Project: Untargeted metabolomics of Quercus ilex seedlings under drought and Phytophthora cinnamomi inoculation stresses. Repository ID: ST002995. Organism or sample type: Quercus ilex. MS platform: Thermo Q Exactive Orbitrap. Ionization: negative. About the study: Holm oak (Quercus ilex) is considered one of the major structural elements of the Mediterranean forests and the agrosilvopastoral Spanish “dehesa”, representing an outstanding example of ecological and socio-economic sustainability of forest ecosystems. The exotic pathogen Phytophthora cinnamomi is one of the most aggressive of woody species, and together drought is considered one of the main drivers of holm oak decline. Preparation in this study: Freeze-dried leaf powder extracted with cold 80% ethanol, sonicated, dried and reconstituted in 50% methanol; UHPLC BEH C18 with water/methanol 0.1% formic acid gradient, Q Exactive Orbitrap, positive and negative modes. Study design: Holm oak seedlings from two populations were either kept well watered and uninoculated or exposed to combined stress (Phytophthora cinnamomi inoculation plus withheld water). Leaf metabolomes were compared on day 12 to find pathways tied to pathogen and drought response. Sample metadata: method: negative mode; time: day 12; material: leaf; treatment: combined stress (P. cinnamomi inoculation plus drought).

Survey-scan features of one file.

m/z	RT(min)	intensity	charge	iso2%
112.946	10.74	3.6e5	-	-
101.934	10.75	3.7e6	-	-
112.982	10.76	3.4e6	-	-
306.919	10.76	7.1e5	-	-
421.226	10.78	1.5e6	1	-
407.187	10.79	5.2e5	-	-
113.558	10.80	4.9e5	-	-
112.417	10.80	4.8e5	-	-
112.994	10.80	4.5e5	-	-
465.213	10.82	5.2e5	-	-
110.976	10.89	4.1e6	-	-
441.252	10.89	1.9e6	1	-
595.289	10.90	7.4e5	-	-
144.923	10.91	3.7e6	-	-
455.250	10.91	1.6e6	1	-
102.957	10.91	1.0e6	-	-
291.200	10.91	4.9e5	-	-
299.259	10.91	4.4e5	-	-
579.284	10.91	4.3e5	-	-
132.942	10.93	5.3e5	-	-
145.924	10.93	4.7e5	-	-
485.279	10.94	1.1e6	1	-
266.919	10.97	1.2e6	-	-
396.890	10.97	6.1e5	-	-
101.934	10.99	3.7e6	-	-
529.305	10.99	4.8e5	1	-
469.266	11.01	7.8e5	1	-
374.906	11.02	4.2e5	-	-
669.579	11.04	2.8e6	1	-
755.524	11.04	1.6e6	1	-
737.566	11.04	1.5e6	1	-
328.903	11.05	8.0e5	-	-
579.283	11.06	4.3e5	-	-
549.244	11.09	7.3e5	-	-
101.934	11.10	3.4e6	-	-
459.327	11.10	1.2e6	-	-
573.319	11.10	3.9e5	-	-
595.289	11.12	3.6e5	-	-
112.982	11.14	2.4e6	-	-
361.166	11.14	1.2e6	1	-
113.556	11.19	7.4e5	-	-
112.419	11.19	7.3e5	-	-
507.272	11.20	9.1e5	1	-
391.288	11.27	3.3e6	1	-
101.934	11.27	3.3e6	-	-
459.276	11.27	3.6e5	-	-
101.934	11.32	3.4e6	-	-
459.327	11.32	6.7e5	1	-
860.847	11.32	3.9e5	-	-
481.257	11.33	3.8e6	1	5
110.976	11.33	3.3e6	-	-
549.244	11.33	7.3e5	-	-
353.215	11.36	1.2e6	1	-
383.189	11.36	3.9e5	-	-
555.284	11.39	1.2e6	1	-
634.890	11.40	3.8e5	-	-
112.981	11.42	2.4e6	-	-
573.319	11.42	1.1e6	1	-
505.333	11.43	1.2e6	1	-
483.273	11.44	1.6e6	1	-
430.928	11.46	9.3e5	-	-
113.558	11.46	3.6e5	-	-
101.934	11.47	3.1e6	-	-
204.030	11.50	1.3e6	-	-
566.903	11.50	4.4e5	-	-
110.976	11.53	3.1e6	-	-
459.327	11.53	7.0e5	-	-
792.859	11.53	6.9e5	-	-
112.982	11.54	2.2e6	-	-
363.942	11.54	4.0e5	-	-
724.872	11.55	1.3e6	-	-
588.897	11.59	3.9e6	-	-
597.304	11.59	4.0e5	1	-
449.312	11.61	1.3e6	1	-
555.284	11.62	1.5e6	1	-
362.941	11.65	2.1e6	-	-
101.934	11.66	2.9e6	-	-
571.288	11.66	1.0e6	1	-
385.938	11.66	8.9e5	-	-
589.901	11.66	4.9e5	-	-
110.976	11.67	3.3e6	-	-
581.300	11.67	3.8e5	-	-
786.843	11.69	9.3e5	-	-
478.294	11.69	3.7e5	-	-
407.187	11.70	5.0e5	1	-
113.557	11.72	4.2e5	-	-
112.982	11.73	2.0e6	-	-
337.205	11.74	2.0e6	1	-
483.273	11.74	7.6e5	1	-
656.885	11.77	2.3e6	-	-
718.855	11.77	1.6e6	-	-
367.231	11.78	5.1e5	-	-
651.871	11.85	3.6e5	-	-
110.976	11.88	3.2e6	-	-
653.584	11.88	9.4e5	-	-
379.921	11.88	6.5e5	-	-
400.909	11.88	3.6e5	-	-
721.571	11.89	8.6e5	-	-
739.529	11.89	6.3e5	-	-
112.982	11.93	2.1e6	-	-
